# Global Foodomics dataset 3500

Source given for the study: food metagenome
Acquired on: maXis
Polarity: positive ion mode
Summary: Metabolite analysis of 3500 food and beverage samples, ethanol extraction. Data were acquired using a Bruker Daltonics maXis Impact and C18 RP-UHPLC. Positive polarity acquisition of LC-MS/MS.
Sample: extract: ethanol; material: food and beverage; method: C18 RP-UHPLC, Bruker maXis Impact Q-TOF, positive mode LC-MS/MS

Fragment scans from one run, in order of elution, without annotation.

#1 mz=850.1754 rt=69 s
m/z 86.0966 (3)
m/z 116.0701 (32)
m/z 117.0735 (3)
m/z 229.1539 (100)
m/z 230.1565 (16)
m/z 622.0289 (2)

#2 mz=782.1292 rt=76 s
m/z 144.0800 (100)
m/z 145.0830 (13)
m/z 159.0643 (4)
m/z 161.1071 (14)
m/z 622.0325 (18)
m/z 623.0374 (3)

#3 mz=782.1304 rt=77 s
m/z 144.0798 (100)
m/z 145.0837 (11)
m/z 161.1064 (16)
m/z 162.1135 (3)
m/z 622.0291 (21)
m/z 623.0309 (3)

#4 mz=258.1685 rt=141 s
m/z 70.0640 (10)
m/z 86.0956 (21)
m/z 110.0222 (29)
m/z 112.9910 (6)
m/z 115.0874 (6)
m/z 116.0692 (22)
m/z 124.0787 (5)
m/z 130.0955 (10)
m/z 131.0006 (17)
m/z 138.0912 (7)
m/z 141.1010 (39)
m/z 149.0106 (7)
m/z 155.1180 (11)
m/z 156.1127 (19)
m/z 158.0910 (27)
m/z 175.1183 (100)
m/z 176.1202 (12)
m/z 253.1663 (8)

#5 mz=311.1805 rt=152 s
m/z 70.0653 (48)
m/z 72.0800 (30)
m/z 84.0810 (70)
m/z 104.0521 (17)
m/z 129.1015 (100)
m/z 130.0862 (34)
m/z 130.9992 (17)
m/z 140.0717 (13)
m/z 140.1039 (12)
m/z 147.1115 (37)
m/z 167.1172 (25)
m/z 183.1493 (17)
m/z 211.1111 (12)
m/z 240.1353 (20)
m/z 244.1646 (60)
m/z 249.1575 (15)
m/z 258.1453 (15)
m/z 286.1440 (12)

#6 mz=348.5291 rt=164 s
m/z 70.0631 (15)
m/z 84.0819 (32)
m/z 86.0956 (14)
m/z 95.0592 (10)
m/z 101.0692 (7)
m/z 110.0706 (100)
m/z 129.0994 (7)
m/z 132.1010 (9)
m/z 155.0952 (8)
m/z 176.1183 (22)
m/z 183.1468 (17)
m/z 207.0859 (11)
m/z 224.1147 (13)
m/z 231.1239 (43)
m/z 235.0823 (21)
m/z 236.0860 (8)
m/z 249.1338 (28)
m/z 260.1096 (8)

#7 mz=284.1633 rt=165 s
m/z 84.0440 (10)
m/z 84.0800 (15)
m/z 86.0950 (17)
m/z 93.0437 (6)
m/z 97.0653 (5)
m/z 110.0709 (100)
m/z 116.0698 (20)
m/z 129.1019 (25)
m/z 138.0501 (7)
m/z 156.0778 (13)
m/z 157.0788 (5)
m/z 166.0602 (9)
m/z 176.1168 (20)
m/z 181.0590 (7)
m/z 198.0869 (11)
m/z 209.0889 (5)
m/z 226.1170 (11)
m/z 227.1219 (6)

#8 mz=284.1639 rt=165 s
m/z 70.0652 (15)
m/z 83.0600 (11)
m/z 84.0441 (32)
m/z 84.0813 (27)
m/z 86.0958 (20)
m/z 93.0439 (10)
m/z 95.0576 (8)
m/z 110.0709 (100)
m/z 116.0691 (25)
m/z 120.0816 (8)
m/z 129.1010 (42)
m/z 156.0767 (20)
m/z 166.0596 (10)
m/z 176.1168 (30)
m/z 181.0583 (8)
m/z 209.0920 (9)
m/z 226.1188 (8)
m/z 235.1167 (13)

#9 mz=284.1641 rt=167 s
m/z 70.0648 (20)
m/z 83.0613 (11)
m/z 84.0448 (14)
m/z 84.0807 (33)
m/z 86.0958 (13)
m/z 93.0432 (13)
m/z 110.0705 (100)
m/z 116.0705 (23)
m/z 129.1014 (38)
m/z 154.0963 (9)
m/z 156.0751 (27)
m/z 166.0596 (8)
m/z 176.1182 (41)
m/z 181.0605 (15)
m/z 209.0916 (14)
m/z 223.1546 (8)
m/z 226.1162 (12)
m/z 235.1188 (14)

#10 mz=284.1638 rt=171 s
m/z 70.0657 (19)
m/z 83.0599 (13)
m/z 84.0435 (21)
m/z 84.0806 (26)
m/z 86.0961 (23)
m/z 110.0705 (100)
m/z 111.0723 (6)
m/z 116.0698 (28)
m/z 129.1012 (48)
m/z 156.0763 (10)
m/z 166.0597 (6)
m/z 176.1177 (45)
m/z 177.1207 (6)
m/z 181.0598 (15)
m/z 198.0865 (11)
m/z 226.0809 (9)
m/z 226.1178 (9)
m/z 235.1202 (12)

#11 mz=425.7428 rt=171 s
m/z 84.0810 (13)
m/z 86.0961 (62)
m/z 110.0706 (100)
m/z 116.0697 (33)
m/z 129.1027 (60)
m/z 130.1067 (14)
m/z 131.1167 (28)
m/z 156.0768 (35)
m/z 166.0599 (16)
m/z 176.1173 (29)
m/z 208.0940 (14)
m/z 225.1261 (14)
m/z 226.1183 (19)
m/z 235.1194 (43)
m/z 251.1504 (16)
m/z 253.1281 (17)
m/z 319.1407 (13)
m/z 339.2012 (15)

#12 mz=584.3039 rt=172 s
m/z 70.0647 (5)
m/z 127.0859 (13)
m/z 155.0810 (35)
m/z 156.0836 (7)
m/z 167.0823 (4)
m/z 184.1061 (5)
m/z 202.0812 (5)
m/z 203.0655 (6)
m/z 212.1017 (29)
m/z 220.0923 (19)
m/z 268.1658 (4)
m/z 299.1335 (6)
m/z 300.1201 (20)
m/z 317.1443 (100)
m/z 318.1463 (12)
m/z 341.1507 (5)
m/z 558.0158 (7)
m/z 584.3051 (8)
